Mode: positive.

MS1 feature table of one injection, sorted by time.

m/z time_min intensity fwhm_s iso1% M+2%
288.076 3.46 1.0e5 9 - -
218.102 3.46 7.6e4 51 - -
131.034 3.46 7.5e4 11 - -
262.092 3.46 6.6e4 35 - -
207.018 3.46 6.5e4 118 - -
168.123 3.46 6.2e4 30 - -
150.113 3.46 5.4e4 9 - -
156.066 3.46 4.7e4 39 - -
228.048 3.49 5.4e4 20 - -
139.050 3.49 5.3e4 30 - -
477.091 3.49 4.9e4 12 - -
340.104 3.51 1.1e5 29 - -
144.066 3.51 9.0e4 67 - -
127.050 3.54 6.2e4 24 - -
200.165 3.54 4.9e4 8 - -
116.071 3.54 4.5e4 17 - -
137.071 3.54 4.4e4 14 - -
150.076 3.56 1.5e5 36 - -
343.063 3.56 1.2e5 39 - -
215.066 3.56 4.8e4 8 - -
101.060 3.59 5.8e4 32 - -
139.087 3.62 4.8e4 9 - -
186.076 3.64 1.2e5 56 - -
123.100 3.64 6.7e4 44 - -
75.055 3.64 6.0e4 38 - -
686.191 3.64 6.0e4 17 - -
343.113 3.64 5.8e4 17 - -
663.453 3.64 5.3e4 11 - -
93.021 3.64 4.6e4 14 - -
467.119 3.67 4.9e4 6 - -
213.087 3.67 4.8e4 12 - -
123.092 3.67 4.6e4 29 - -
337.128 3.69 1.4e5 21 - -
366.120 3.69 1.3e5 26 - -
664.209 3.69 6.6e4 20 - -
204.087 3.72 6.6e4 47 - -
812.542 3.72 6.2e4 15 - -
531.053 3.72 6.0e4 20 - -
213.123 3.72 4.6e4 15 - -
180.078 3.74 3.6e5 23 - -
